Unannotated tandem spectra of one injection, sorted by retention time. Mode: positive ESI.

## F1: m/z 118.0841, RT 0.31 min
98.059 30
100.073 57
101.001 29
101.058 123
118.083 999

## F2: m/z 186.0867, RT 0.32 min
84.964 92
99.051 85
101.050 88
116.071 104
123.073 81
128.065 88
130.082 85
133.968 88
135.942 73
138.054 115
140.054 85
141.107 100
142.067 88
149.085 96
152.985 92
155.093 173
158.105 108
162.036 81
164.077 127
166.081 61
167.063 73
168.059 88
168.102 207
169.051 77
169.091 61
172.992 138
175.021 73
186.086 999

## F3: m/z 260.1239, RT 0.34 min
84.075 26
86.056 19
127.055 17
132.107 28
143.052 17
144.063 26
146.091 55
147.107 23
166.091 29
182.098 19
196.110 27
198.089 25
198.119 17
199.098 27
200.105 36
201.109 15
212.094 18
213.079 15
213.121 45
214.106 23
226.108 17
240.096 15
241.115 16
242.111 41
242.141 26
244.117 360
260.124 999

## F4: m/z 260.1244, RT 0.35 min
84.078 57
110.030 21
112.084 23
114.058 23
129.096 22
130.091 29
139.094 23
146.089 44
156.073 22
168.063 41
169.048 30
174.091 27
200.101 48
202.108 32
213.087 28
213.124 110
216.022 23
223.070 21
226.107 25
227.067 21
242.115 47
242.153 26
243.095 26
243.174 36
244.120 244
244.801 22
245.118 22
260.124 999

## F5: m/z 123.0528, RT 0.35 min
83.935 33
95.076 36
100.058 43
106.035 27
113.956 38
119.023 52
123.053 999

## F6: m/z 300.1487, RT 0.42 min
84.036 46
114.063 36
132.097 49
141.062 48
157.100 48
165.032 35
173.091 43
174.073 37
174.106 44
182.092 47
184.919 37
194.096 43
198.066 49
199.103 53
200.088 86
219.113 33
224.052 33
225.108 49
250.124 54
251.219 36
256.127 43
264.174 35
267.161 51
281.130 42
282.135 73
284.154 40
298.138 40
300.146 999

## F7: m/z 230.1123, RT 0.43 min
83.055 27
118.085 59
121.074 31
123.088 28
126.064 28
129.100 68
130.051 30
132.014 27
140.044 28
144.076 51
149.025 26
151.083 28
157.007 33
166.102 26
168.102 26
169.083 30
180.082 45
183.110 50
184.107 37
186.103 57
188.992 37
189.132 31
193.095 30
198.090 27
200.121 40
211.105 31
212.106 44
230.111 999

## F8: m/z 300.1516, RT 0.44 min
116.072 133
128.072 44
135.090 43
156.061 44
157.101 70
176.071 46
182.072 59
185.093 81
197.142 53
199.109 134
200.093 113
201.101 46
210.121 66
228.100 53
229.005 44
236.106 79
238.104 82
253.072 41
253.102 41
263.113 43
265.072 93
282.130 64
283.088 63
283.164 56
298.092 64
298.119 64
298.176 72
300.148 999

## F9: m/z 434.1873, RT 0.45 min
137.040 55
139.128 75
148.057 85
169.092 61
186.076 54
201.075 37
203.085 37
215.095 43
257.211 42
272.126 37
312.107 37
323.154 49
344.058 49
347.152 39
356.142 66
373.082 37
373.130 51
374.166 81
395.103 46
400.150 43
413.067 40
416.176 123
418.170 39
418.193 66
432.123 48
432.174 57
432.224 51
434.192 999

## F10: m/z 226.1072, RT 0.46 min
81.031 49
84.077 72
87.041 46
101.058 194
104.046 38
110.968 42
111.042 55
125.080 53
126.054 194
127.060 51
127.085 40
133.058 55
161.974 78
167.077 78
168.101 70
172.024 46
177.016 49
193.094 55
200.001 53
202.062 53
203.096 57
207.077 51
208.094 232
209.084 110
210.058 59
214.064 74
224.130 57
226.109 999

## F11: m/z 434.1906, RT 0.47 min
118.090 41
130.086 39
173.055 35
183.083 38
186.078 48
193.085 40
227.018 45
241.072 48
252.064 52
254.108 63
257.063 60
257.147 34
257.195 65
261.037 51
293.042 62
300.157 100
305.126 38
306.121 39
309.053 35
313.103 36
315.155 40
323.157 56
359.202 38
371.959 34
373.080 44
416.184 40
432.176 105
434.190 999

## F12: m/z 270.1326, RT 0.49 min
84.043 124
109.028 110
125.031 90
126.086 86
137.042 472
138.039 103
147.095 103
152.054 186
153.062 86
154.060 117
165.065 90
166.048 100
170.082 317
182.086 176
193.062 110
194.090 121
206.101 90
210.096 90
212.097 162
225.121 93
240.064 124
241.078 100
243.013 127
250.786 103
253.094 224
254.118 117
260.123 90
270.134 999

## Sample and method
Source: Homo sapiens
MS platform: maXis
Clinical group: healthy
Material: feces
Title: DrugMetabolism
